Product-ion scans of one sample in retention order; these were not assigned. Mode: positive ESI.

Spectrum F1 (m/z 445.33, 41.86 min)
83.0881 12
85.1075 15
109.1170 3
125.1483 7
132.0610 76
139.0839 78
141.1355 45
149.0251 12
167.0869 6
175.1435 5
189.1735 12
193.1234 10
207.2211 4
233.1431 4
259.2675 3
277.1948 3
287.0194 31
289.2423 39
291.2140 5
303.2057 3
305.2260 20
307.1711 100
314.3334 83
319.3264 6
333.2392 16
347.3932 5
361.3559 6
377.3694 11
389.2283 18
399.3877 3
401.3819 3
409.4137 5
427.3764 84
428.3683 11
429.1051 28

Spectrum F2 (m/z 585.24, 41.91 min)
211.2186 23
268.2752 5
314.2587 4
340.0198 18
341.2531 3
359.4001 4
417.3699 3
461.5016 3
472.4713 4
473.3892 6
525.4999 5
527.4284 8
529.4177 29
538.4310 15
539.4895 3
540.4780 3
549.4229 3
566.5453 18
567.5150 64
568.2064 100

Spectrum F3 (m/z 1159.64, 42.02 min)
284.2296 46
349.2360 35
375.3691 66
389.3944 90
459.2387 86
464.7047 51
533.1562 52
563.0126 28
667.8071 79
702.2057 62
759.5029 73
805.3878 56
853.4612 84
860.7289 54
900.9130 88
911.6227 32
937.5538 87
946.7597 30
971.0312 74
973.5942 51
985.5637 96
1016.3878 81
1022.6406 48
1039.7958 45
1043.7084 60
1045.5508 44
1055.8096 57
1069.6809 40
1071.5776 58
1073.5369 100
1085.7067 82
1103.4020 42
1115.7402 32
1129.7417 43
1141.8993 75
1142.7614 45

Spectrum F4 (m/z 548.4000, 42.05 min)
155.0100 6
210.1847 51
211.1881 17
227.2113 26
228.2146 8
376.3925 100
394.4030 58
474.3692 17
530.3947 41
530.4899 8
531.4932 5
548.4059 58

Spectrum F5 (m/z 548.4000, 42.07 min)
210.1790 8
211.1625 4
376.4037 4
394.4260 32
505.4879 3
530.4091 100
531.4454 13

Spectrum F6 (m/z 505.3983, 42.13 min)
193.0679 3
223.2642 4
307.2930 3
351.3759 5
389.3084 4
407.3016 4
431.5108 3
445.3987 8
448.3516 6
449.3159 44
459.3150 10
469.5248 9
487.4041 100
488.3965 15
497.2016 4

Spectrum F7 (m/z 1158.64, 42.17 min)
256.0743 76
348.2226 17
383.1583 18
448.3225 18
480.5623 18
549.6778 21
593.6511 36
611.1688 24
621.3787 22
685.5909 21
745.9293 32
746.6683 22
833.1080 42
851.9757 18
855.7800 25
866.4875 30
873.0023 18
876.8548 28
902.7707 22
916.7816 47
965.4309 23
972.1429 26
1000.5276 25
1071.0054 20
1073.5063 66
1099.9396 17
1102.6152 88
1105.1281 39
1114.8937 25
1117.2834 51
1119.7720 27
1123.1350 17
1124.6241 26
1127.1786 44
1131.8962 22
1140.8623 100

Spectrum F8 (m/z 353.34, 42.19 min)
93.0691 5
95.0850 29
97.0642 7
97.1006 30
100.0742 4
101.0462 4
107.0851 10
109.1007 47
111.0800 7
111.1163 20
111.9211 4
121.1008 15
123.1165 31
125.0956 9
125.1320 9
135.0811 4
135.1163 15
137.1319 14
138.8573 4
139.1109 4
142.1197 4
149.1317 20
151.1474 10
163.1478 10
165.1625 7
167.1428 5
191.1798 8
193.0744 4
219.2099 4
247.2427 6
285.2787 11
303.3032 5
317.3191 15
318.3223 5
335.3296 100
336.3332 8

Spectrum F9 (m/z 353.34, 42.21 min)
81.0989 4
97.0879 8
121.1544 4
149.1633 8
151.0590 8
179.2143 5
193.2217 5
207.2619 4
213.2095 3
223.2772 3
227.1801 4
235.1230 3
239.2737 5
261.1356 4
265.2205 3
275.2635 6
283.3351 5
285.2802 32
293.2928 4
295.3491 24
297.3593 5
307.3312 7
311.3758 11
317.3906 56
321.3845 14
335.3671 100
336.4163 20

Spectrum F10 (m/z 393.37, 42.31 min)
95.0849 71
97.1006 44
107.0850 13
109.1007 97
111.1163 37
113.0592 57
121.1007 20
123.0802 15
123.1164 100
125.1320 12
135.1164 11
137.0959 22
137.1321 90
141.0906 17
147.1164 9
149.0224 11
149.1316 16
151.1115 13
151.1477 41
155.1062 24
165.1270 24
165.1635 31
175.1479 9
179.1425 14
179.1791 27
183.1375 54
189.1629 13
193.1584 12
193.1949 10
197.1532 12
207.1740 21
221.1894 10
249.2207 12
375.3607 19
376.2589 22
393.3652 37

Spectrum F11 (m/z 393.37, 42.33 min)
123.1144 8
137.1107 6
149.1205 3
151.0984 7
155.1144 4
165.1534 8
179.1541 5
197.1711 4
207.1359 6
221.2493 3
225.1953 6
235.2904 4
239.2287 7
249.2199 10
253.2498 6
263.3246 4
267.3293 10
277.3116 3
281.2068 11
291.2909 6
295.3435 11
309.3047 14
319.3360 3
323.3667 7
337.3484 9
347.4101 8
357.4008 14
375.3736 100
376.3037 27

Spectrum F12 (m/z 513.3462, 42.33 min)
401.2226 19
457.2849 100
513.3475 22

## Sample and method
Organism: Homo sapiens
Acquired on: LTQ Orbitrap Velos
Method: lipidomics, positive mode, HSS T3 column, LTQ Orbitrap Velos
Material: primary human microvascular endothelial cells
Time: 12 h
Treatment: mock infection
Extract: MPLEx chloroform phase (lipids)
Title: Primary human microvascular endothelial cells lipidome response to an icMERS (GNPS)
